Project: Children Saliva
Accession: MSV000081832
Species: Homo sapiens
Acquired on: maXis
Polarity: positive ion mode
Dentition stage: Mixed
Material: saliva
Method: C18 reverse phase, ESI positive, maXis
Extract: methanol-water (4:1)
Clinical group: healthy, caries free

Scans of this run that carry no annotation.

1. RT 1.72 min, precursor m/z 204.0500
peak(103.0567, 215); peak(104.0642, 122); peak(145.9292, 276); peak(151.1125, 74); peak(154.9934, 99); peak(156.1049, 175); peak(156.9674, 147); peak(163.9389, 107);
peak(167.9280, 112); peak(181.9532, 181); peak(186.1164, 120); peak(186.9566, 204); peak(187.0263, 320); peak(188.0251, 85); peak(204.0511, 999)

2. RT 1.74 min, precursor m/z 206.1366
peak(117.9317, 112); peak(181.9501, 66); peak(186.9423, 66); peak(188.1230, 58); peak(189.0261, 106); peak(189.1114, 91); peak(206.1391, 999)

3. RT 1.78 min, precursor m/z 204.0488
peak(126.9658, 182); peak(145.9302, 211); peak(163.9425, 509); peak(169.0969, 203); peak(174.1106, 205); peak(176.0202, 166); peak(177.9640, 142); peak(186.9697, 52);
peak(187.0236, 999); peak(188.0220, 175); peak(190.0335, 263)

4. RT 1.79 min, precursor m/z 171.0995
peak(130.0056, 200); peak(171.0993, 999)

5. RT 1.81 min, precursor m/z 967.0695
peak(321.9223, 21); peak(565.9603, 27); peak(677.9778, 64); peak(789.9848, 101); peak(922.0098, 999); peak(922.1102, 20); peak(923.0164, 202)

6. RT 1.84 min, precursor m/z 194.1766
peak(130.0844, 774); peak(148.0984, 999); peak(151.0567, 627); peak(170.9712, 509)

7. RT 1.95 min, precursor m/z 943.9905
peak(374.9383, 67); peak(475.8499, 86); peak(526.9058, 87); peak(547.1279, 64); peak(643.9963, 70); peak(699.8615, 99); peak(718.4252, 91); peak(751.5505, 62);
peak(769.6304, 98); peak(791.8292, 67); peak(826.8738, 23); peak(878.1233, 79); peak(884.1531, 94); peak(906.0203, 70); peak(923.7153, 72); peak(943.9904, 999)

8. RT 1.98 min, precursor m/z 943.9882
peak(136.0289, 157); peak(196.1006, 156); peak(320.2520, 90); peak(497.7737, 112); peak(517.7209, 86); peak(521.1958, 122); peak(630.6586, 76); peak(719.6564, 80);
peak(782.7102, 76); peak(883.0525, 58); peak(886.1803, 51); peak(905.2037, 58); peak(909.8046, 83); peak(943.9951, 999)

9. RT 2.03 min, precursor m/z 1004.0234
peak(83.0200, 172); peak(375.0044, 128); peak(472.1125, 86); peak(618.6915, 76); peak(636.8577, 50); peak(718.8347, 105); peak(737.9458, 109); peak(794.0240, 86);
peak(811.9930, 116); peak(893.6703, 69); peak(911.2693, 122); peak(912.9662, 69); peak(943.9954, 999); peak(944.9800, 221); peak(945.0610, 99); peak(945.9954, 48);
peak(968.8545, 74)

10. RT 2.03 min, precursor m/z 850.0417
peak(158.9612, 175); peak(171.8666, 278); peak(228.1224, 281); peak(244.1238, 254); peak(304.9192, 181); peak(431.9455, 108); peak(514.8410, 175); peak(671.9233, 108);
peak(675.9588, 221); peak(676.9563, 149); peak(695.9674, 108); peak(778.9753, 30); peak(792.7993, 157); peak(800.2719, 170); peak(808.0005, 999); peak(809.0156, 367);
peak(809.9985, 124); peak(834.8536, 113)

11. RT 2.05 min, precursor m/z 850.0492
peak(226.1008, 165); peak(231.1040, 149); peak(245.9457, 119); peak(440.7970, 163); peak(446.7006, 156); peak(474.7227, 30); peak(522.9962, 142); peak(543.9691, 280);
peak(562.0376, 34); peak(574.7917, 170); peak(591.7331, 94); peak(599.6838, 103); peak(626.0919, 140); peak(648.0965, 117); peak(688.8271, 85); peak(690.7520, 156);
peak(713.1408, 110); peak(717.5965, 191); peak(807.9290, 115); peak(807.9979, 999); peak(808.1379, 131); peak(809.0020, 126); peak(810.0118, 113); peak(850.0507, 627)

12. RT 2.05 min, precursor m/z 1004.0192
peak(196.0401, 203); peak(226.1031, 106); peak(227.1153, 55); peak(401.9506, 104); peak(406.8979, 218); peak(583.1584, 99); peak(640.6213, 110); peak(671.9556, 99);
peak(805.6985, 77); peak(911.4778, 121); peak(943.9920, 999); peak(944.9694, 84); peak(945.0311, 128)

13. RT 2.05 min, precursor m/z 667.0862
peak(181.1005, 223); peak(229.9172, 176); peak(267.9332, 102); peak(292.1409, 215); peak(292.9261, 268); peak(363.9675, 246); peak(370.2216, 223); peak(371.9674, 173);
peak(393.9816, 189); peak(394.9701, 155); peak(455.9616, 165); peak(455.9890, 155); peak(486.8827, 73); peak(494.7393, 157); peak(502.0860, 115); peak(521.0425, 52);
peak(540.0153, 118); peak(559.0386, 129); peak(572.8281, 147); peak(618.3591, 189); peak(621.9723, 233); peak(622.0392, 999); peak(622.1550, 73); peak(623.0408, 181)

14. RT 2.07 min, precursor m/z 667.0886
peak(168.0032, 148); peak(226.9124, 101); peak(243.9435, 91); peak(248.9725, 190); peak(332.9407, 138); peak(349.9543, 58); peak(351.9558, 115); peak(393.9709, 178);
peak(415.9672, 70); peak(440.8879, 91); peak(471.1549, 146); peak(475.9835, 44); peak(477.9920, 153); peak(478.8296, 91); peak(546.6364, 150); peak(621.9295, 120);
peak(622.0259, 999); peak(623.0309, 443); peak(624.0337, 115); peak(648.2619, 82)

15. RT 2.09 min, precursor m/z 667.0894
peak(223.9066, 81); peak(229.9524, 74); peak(287.9210, 81); peak(290.0053, 70); peak(457.0001, 75); peak(475.9825, 91); peak(476.0165, 67); peak(478.0076, 88);
peak(497.7444, 45); peak(517.0734, 45); peak(540.0179, 100); peak(541.1491, 49); peak(556.7408, 67); peak(558.0188, 61); peak(574.8249, 53); peak(578.8189, 102);
peak(581.7877, 74); peak(596.3443, 80); peak(622.0244, 999); peak(623.0367, 130); peak(624.0331, 62); peak(624.8809, 25)

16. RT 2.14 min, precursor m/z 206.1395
peak(126.0889, 97); peak(145.9287, 82); peak(170.1177, 120); peak(171.1233, 97); peak(186.9601, 132); peak(206.1357, 999)

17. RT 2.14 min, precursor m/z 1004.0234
peak(622.0394, 71); peak(630.9893, 91); peak(700.7538, 32); peak(707.0123, 49); peak(756.0980, 52); peak(774.2703, 123); peak(827.1765, 143); peak(828.8126, 94);
peak(847.8180, 52); peak(923.5114, 74); peak(943.9875, 999); peak(944.9912, 296); peak(945.9757, 76); peak(946.4356, 35); peak(955.7217, 79); peak(967.0472, 35)

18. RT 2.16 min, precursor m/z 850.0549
peak(211.0802, 68); peak(267.9925, 96); peak(319.9348, 104); peak(337.1036, 132); peak(344.9814, 100); peak(410.8786, 106); peak(411.9396, 106); peak(463.1996, 88);
peak(489.9637, 68); peak(609.7802, 146); peak(636.9952, 68); peak(676.0252, 124); peak(694.0007, 50); peak(718.9287, 122); peak(754.6140, 62); peak(756.8053, 136);
peak(789.9814, 70); peak(790.2296, 36); peak(808.0031, 999); peak(808.9992, 164)

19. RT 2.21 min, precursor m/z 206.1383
peak(141.9570, 97); peak(147.9653, 143); peak(170.1138, 122); peak(186.9664, 106); peak(189.9541, 79); peak(206.1367, 999)

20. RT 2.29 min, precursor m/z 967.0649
peak(249.9243, 20); peak(299.9308, 29); peak(565.9670, 37); peak(677.9870, 89); peak(789.9982, 103); peak(790.9927, 27); peak(922.0110, 999); peak(923.0151, 234);
peak(923.9397, 20); peak(924.0147, 47); peak(930.7704, 26)

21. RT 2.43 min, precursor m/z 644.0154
peak(390.8708, 87); peak(394.2131, 45); peak(394.2435, 70); peak(395.7101, 98); peak(420.2437, 105); peak(471.2489, 129); peak(489.9275, 161); peak(545.8434, 217);
peak(620.0553, 245); peak(644.0119, 999)

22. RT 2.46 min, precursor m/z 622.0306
peak(225.9247, 20); peak(228.9733, 35); peak(249.9909, 31); peak(267.9417, 31); peak(269.9343, 22); peak(270.9342, 25); peak(270.9877, 33); peak(274.9399, 18);
peak(288.9277, 21); peak(289.9164, 22); peak(289.9355, 18); peak(290.9381, 44); peak(311.9431, 27); peak(312.9575, 39); peak(331.9548, 82); peak(332.9326, 25);
peak(351.9495, 42); peak(353.9447, 22); peak(360.1055, 40); peak(371.9383, 34); peak(373.9521, 24); peak(376.1426, 22); peak(393.9778, 43); peak(405.2346, 28);
peak(435.9816, 19); peak(455.9898, 22); peak(475.9919, 17); peak(476.9944, 25); peak(477.9803, 30); peak(478.9902, 35); peak(494.0103, 36); peak(520.1093, 35);
peak(540.0057, 106); peak(543.8557, 17); peak(577.9841, 26); peak(622.0316, 999)

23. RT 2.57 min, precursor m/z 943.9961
peak(228.1269, 125); peak(240.0140, 155); peak(243.1384, 118); peak(341.0189, 67); peak(377.9153, 186); peak(390.0059, 208); peak(519.8472, 92); peak(585.0005, 100);
peak(624.7441, 74); peak(637.0753, 100); peak(651.7792, 108); peak(657.8357, 96); peak(663.8439, 165); peak(740.0113, 165); peak(760.8401, 57); peak(810.8557, 86);
peak(849.0829, 92); peak(906.7201, 65); peak(924.7779, 49); peak(943.9908, 999)

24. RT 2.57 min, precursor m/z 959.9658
peak(369.9306, 315); peak(413.2074, 201); peak(455.9645, 198); peak(512.8255, 190); peak(538.7422, 46); peak(580.9984, 91); peak(589.0381, 171); peak(612.0607, 148);
peak(617.4011, 346); peak(667.0081, 296); peak(684.7593, 156); peak(700.8630, 251); peak(761.8006, 262); peak(807.7045, 118); peak(819.2523, 182); peak(846.9545, 114);
peak(881.6437, 198); peak(953.4895, 133); peak(957.9423, 209); peak(959.9582, 999)

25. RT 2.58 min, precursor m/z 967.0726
peak(202.9344, 28); peak(320.9202, 32); peak(341.9539, 21); peak(342.9142, 23); peak(453.9479, 28); peak(478.2711, 30); peak(503.9440, 23); peak(565.9606, 30);
peak(566.9802, 26); peak(655.9678, 28); peak(657.9663, 34); peak(675.9390, 34); peak(677.9739, 32); peak(789.9915, 103); peak(864.6296, 27); peak(921.9279, 40);
peak(922.0067, 999); peak(922.2747, 21); peak(923.0171, 221); peak(924.0062, 37)

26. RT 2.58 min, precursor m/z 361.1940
peak(151.1515, 70); peak(161.1312, 113); peak(163.0724, 999); peak(172.0406, 129); peak(177.0851, 249); peak(195.0948, 113); peak(206.0798, 116); peak(223.1054, 260);
peak(223.1827, 32); peak(229.0679, 107); peak(235.0988, 118); peak(238.0727, 115); peak(266.1359, 24); peak(267.1256, 89); peak(268.1371, 121); peak(269.1288, 101);
peak(270.1312, 98); peak(285.1316, 81); peak(299.1611, 142); peak(300.1421, 70); peak(301.0463, 104); peak(302.2304, 93); peak(317.9115, 47); peak(329.1692, 447);
peak(343.1841, 197); peak(343.2971, 81); peak(359.2101, 116)

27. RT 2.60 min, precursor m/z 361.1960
peak(163.0747, 307); peak(163.0998, 172); peak(164.0763, 265); peak(165.0900, 234); peak(181.0786, 162); peak(195.0775, 160); peak(206.0782, 162); peak(207.0986, 327);
peak(208.0979, 284); peak(223.1091, 205); peak(225.1087, 98); peak(226.1080, 114); peak(227.1270, 137); peak(250.1085, 158); peak(257.1350, 72); peak(267.1293, 999);
peak(268.1363, 274); peak(271.1405, 102); peak(276.9323, 126); peak(285.1395, 306); peak(286.1434, 105); peak(297.1656, 183); peak(298.2080, 114); peak(299.1516, 528);
peak(299.1848, 112); peak(300.1719, 118); peak(300.2747, 140); peak(301.1060, 121); peak(303.1815, 72); peak(319.0165, 79); peak(329.1658, 363); peak(330.1583, 97);
peak(341.2054, 130); peak(343.1785, 188); peak(347.1784, 170); peak(361.1995, 75)

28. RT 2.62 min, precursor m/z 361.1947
peak(99.9859, 197); peak(163.0710, 999); peak(165.0888, 170); peak(177.0902, 151); peak(195.0961, 630); peak(207.0968, 180); peak(223.1100, 503); peak(226.0541, 44);
peak(234.0137, 199); peak(238.1050, 141); peak(252.1116, 80); peak(259.0500, 204); peak(267.1312, 583); peak(268.1270, 241); peak(282.1277, 136); peak(285.1479, 216);
peak(297.1399, 442); peak(299.1625, 131); peak(300.1460, 129); peak(302.0529, 160); peak(313.9674, 199); peak(329.1772, 182); peak(336.9516, 182); peak(344.2015, 207);
peak(347.1789, 117); peak(348.1722, 141)

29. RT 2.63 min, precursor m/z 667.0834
peak(162.9655, 93); peak(188.0078, 63); peak(211.9225, 81); peak(235.0139, 53); peak(274.9389, 43); peak(295.9948, 83); peak(354.0563, 67); peak(367.4384, 74);
peak(369.0028, 41); peak(373.9653, 85); peak(429.8081, 53); peak(455.9073, 40); peak(455.9765, 87); peak(466.0131, 55); peak(488.7232, 45); peak(494.7634, 32);
peak(540.0007, 104); peak(542.8931, 72); peak(554.0322, 37); peak(557.9670, 57); peak(558.0186, 102); peak(559.0134, 88); peak(587.2365, 60); peak(588.1859, 92);
peak(602.0200, 29); peak(613.1322, 70); peak(622.0333, 999); peak(622.1504, 70); peak(623.0352, 83); peak(624.0403, 34)

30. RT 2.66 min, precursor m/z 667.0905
peak(227.8975, 43); peak(239.2809, 41); peak(271.9338, 97); peak(275.0094, 61); peak(289.9422, 96); peak(301.0367, 91); peak(319.9883, 74); peak(329.1993, 96);
peak(366.0798, 31); peak(373.9634, 58); peak(393.9820, 76); peak(395.9598, 39); peak(398.8631, 54); peak(420.8833, 94); peak(422.8385, 66); peak(439.8891, 100);
peak(464.0153, 62); peak(477.9911, 162); peak(500.1909, 44); peak(507.8129, 107); peak(516.6941, 94); peak(531.2574, 111); peak(534.4424, 118); peak(540.0008, 71);
peak(540.0476, 30); peak(591.2057, 100); peak(602.0283, 41); peak(606.0129, 36); peak(614.8372, 38); peak(615.4100, 52); peak(622.0246, 999); peak(622.9444, 40);
peak(623.0343, 120); peak(624.9179, 50); peak(626.0095, 69)

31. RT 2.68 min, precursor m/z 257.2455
peak(91.0338, 40); peak(113.9689, 118); peak(151.0679, 999); peak(159.1367, 158); peak(192.1046, 178); peak(195.0950, 178); peak(197.0953, 256); peak(201.0614, 279);
peak(237.9649, 299); peak(240.1071, 299); peak(241.1159, 225); peak(257.2478, 774)

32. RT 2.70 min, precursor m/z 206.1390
peak(113.0595, 264); peak(166.9559, 153); peak(189.1363, 203); peak(206.1416, 999)

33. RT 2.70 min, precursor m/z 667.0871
peak(254.9243, 114); peak(267.9138, 114); peak(267.9368, 139); peak(288.9326, 135); peak(327.9300, 131); peak(332.9333, 93); peak(364.7268, 129); peak(393.9466, 114);
peak(396.9513, 89); peak(400.7509, 85); peak(455.8815, 97); peak(455.9237, 62); peak(515.8124, 141); peak(517.9261, 116); peak(540.0068, 58); peak(592.8116, 73);
peak(622.0234, 999); peak(622.9331, 39); peak(623.0281, 166); peak(623.0427, 149); peak(623.4295, 44); peak(628.8829, 133)

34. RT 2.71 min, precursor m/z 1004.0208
peak(457.8797, 145); peak(481.9725, 145); peak(487.9433, 153); peak(543.8297, 114); peak(573.7743, 92); peak(592.7742, 156); peak(599.6301, 100); peak(608.6971, 140);
peak(825.7147, 145); peak(916.3008, 164); peak(943.9846, 999); peak(944.0132, 864); peak(944.9618, 77); peak(946.0024, 111); peak(950.8412, 48); peak(1001.2133, 40)

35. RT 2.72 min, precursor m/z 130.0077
peak(86.0192, 110); peak(111.0770, 345); peak(120.0229, 214); peak(130.0101, 999)

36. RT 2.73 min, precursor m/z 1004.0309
peak(208.0990, 124); peak(300.9113, 98); peak(312.3820, 26); peak(460.1269, 35); peak(642.7328, 108); peak(665.4161, 26); peak(711.0027, 58); peak(799.2979, 59);
peak(878.0344, 97); peak(943.9872, 999); peak(944.9728, 323); peak(945.9954, 84); peak(947.9449, 78); peak(947.9888, 58); peak(961.3251, 69)

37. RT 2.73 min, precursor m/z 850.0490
peak(209.1111, 302); peak(228.1249, 208); peak(236.9518, 137); peak(258.9681, 47); peak(331.2158, 219); peak(359.9422, 384); peak(388.9803, 294); peak(416.9693, 204);
peak(455.0523, 274); peak(543.9467, 215); peak(563.9435, 184); peak(619.0790, 286); peak(623.8833, 231); peak(634.7366, 161); peak(636.0469, 172); peak(670.6373, 333);
peak(675.9395, 129); peak(808.0044, 999); peak(808.9617, 78); peak(809.0298, 235)

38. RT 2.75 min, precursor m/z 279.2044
peak(183.1137, 627); peak(206.1114, 833); peak(208.1310, 215); peak(214.1731, 764); peak(216.1192, 666); peak(219.0946, 882); peak(220.1079, 930); peak(251.1609, 705);
peak(258.9416, 666); peak(265.0761, 999); peak(277.2106, 784)

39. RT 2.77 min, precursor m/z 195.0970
peak(80.9447, 182); peak(80.9648, 216); peak(109.0620, 210); peak(128.0160, 112); peak(152.9638, 125); peak(165.0875, 999); peak(166.0933, 203); peak(170.9766, 155);
peak(173.9630, 212); peak(182.0744, 150)

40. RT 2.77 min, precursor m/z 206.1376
peak(95.0505, 267); peak(102.0535, 536); peak(158.9931, 182); peak(183.9911, 144); peak(188.1321, 171); peak(206.1409, 999)
